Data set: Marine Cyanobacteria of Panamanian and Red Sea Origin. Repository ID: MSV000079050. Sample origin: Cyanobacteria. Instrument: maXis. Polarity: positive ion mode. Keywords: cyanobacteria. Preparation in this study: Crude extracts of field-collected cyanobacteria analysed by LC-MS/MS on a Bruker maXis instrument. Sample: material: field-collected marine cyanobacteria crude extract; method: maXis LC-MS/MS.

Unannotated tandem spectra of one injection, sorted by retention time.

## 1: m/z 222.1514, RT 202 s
{"mz_values": [117.074, 117.094, 122.106, 131.103, 132.081, 133.088, 134.090, 135.082, 146.097, 147.103, 148.112, 149.116, 194.113, 202.110, 207.159, 211.129, 212.092, 214.034, 214.844, 222.150],
 "intensity_values": [52, 52, 61, 83, 84, 416, 51, 51, 51, 77, 999, 134, 104, 59, 76, 48, 96, 60, 61, 736]}

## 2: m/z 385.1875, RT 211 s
{"mz_values": [157.171, 178.122, 179.129, 183.150, 194.035, 197.076, 205.132, 206.134, 207.133, 230.022, 241.107, 383.315],
 "intensity_values": [54, 107, 59, 135, 51, 35, 999, 154, 51, 47, 48, 32]}

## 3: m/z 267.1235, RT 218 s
{"mz_values": [119.084, 121.067, 121.102, 139.011, 139.072, 161.057, 193.089, 193.128, 209.075, 223.160, 227.066, 233.112, 249.117, 250.999, 267.120],
 "intensity_values": [71, 79, 87, 79, 76, 132, 63, 66, 110, 76, 64, 98, 64, 62, 999]}

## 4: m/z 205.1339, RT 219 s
{"mz_values": [115.058, 138.133, 144.088, 162.930, 178.120, 188.105, 196.131, 205.130],
 "intensity_values": [36, 35, 23, 28, 489, 47, 80, 999]}

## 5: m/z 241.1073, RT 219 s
{"mz_values": [101.966, 141.080, 149.058, 179.104, 198.130, 202.129, 205.035, 211.127, 229.081, 239.130, 241.105],
 "intensity_values": [81, 80, 76, 50, 57, 72, 82, 67, 110, 111, 999]}

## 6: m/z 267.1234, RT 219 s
{"mz_values": [134.066, 161.100, 165.023, 209.077, 224.073, 227.075, 240.090, 256.174, 265.136, 267.120],
 "intensity_values": [77, 76, 77, 102, 77, 71, 53, 78, 113, 999]}

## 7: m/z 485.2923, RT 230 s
{"mz_values": [209.135, 223.136, 239.135, 249.101, 251.115, 251.177, 253.121, 255.120, 255.180, 337.245, 338.249, 412.276, 413.287, 413.687, 414.281, 430.294, 431.302, 448.304, 466.313, 467.318, 467.342, 470.286, 485.291],
 "intensity_values": [314, 485, 271, 285, 285, 321, 364, 970, 314, 450, 307, 806, 271, 442, 335, 492, 635, 535, 999, 278, 428, 307, 714]}

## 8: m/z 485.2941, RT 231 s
{"mz_values": [75.099, 155.121, 175.107, 205.132, 235.825, 241.191, 251.121, 261.098, 319.244, 337.254, 338.261, 339.195, 352.678, 412.283, 413.250, 413.281, 414.276, 430.303, 431.299, 448.314, 466.313, 467.324, 469.256, 483.256],
 "intensity_values": [410, 410, 410, 452, 534, 274, 588, 287, 554, 390, 260, 390, 335, 972, 274, 500, 260, 650, 315, 588, 999, 780, 280, 486]}

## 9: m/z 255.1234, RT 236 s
{"mz_values": [144.091, 172.080, 193.122, 253.139, 253.182, 255.119],
 "intensity_values": [68, 72, 42, 47, 62, 999]}

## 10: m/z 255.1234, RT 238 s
{"mz_values": [105.145, 109.066, 111.041, 123.079, 123.119, 132.079, 136.083, 137.093, 139.009, 151.107, 154.067, 157.057, 181.079, 197.217, 213.079, 215.058, 227.105, 228.083, 230.094, 235.125, 237.112, 237.210, 239.165, 243.153, 244.129, 246.882, 255.120],
 "intensity_values": [53, 53, 41, 36, 103, 56, 42, 79, 59, 42, 51, 40, 41, 64, 59, 37, 56, 54, 61, 84, 88, 67, 36, 55, 48, 67, 999]}

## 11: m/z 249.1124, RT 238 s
{"mz_values": [121.030, 149.044, 158.080, 175.114, 189.093, 190.132, 230.121, 247.128, 249.110],
 "intensity_values": [36, 50, 52, 54, 48, 67, 60, 41, 999]}

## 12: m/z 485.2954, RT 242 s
{"mz_values": [158.081, 175.111, 200.152, 213.159, 227.144, 227.178, 229.156, 241.198, 251.122, 261.113, 319.237, 337.251, 338.253, 349.669, 412.286, 413.274, 430.295, 431.299, 448.298, 452.275, 466.313, 467.323, 467.789, 470.290, 476.295, 483.205, 483.252, 485.290],
 "intensity_values": [445, 254, 211, 257, 323, 254, 214, 290, 254, 274, 481, 696, 274, 221, 772, 557, 333, 274, 422, 211, 540, 244, 280, 676, 323, 237, 264, 999]}
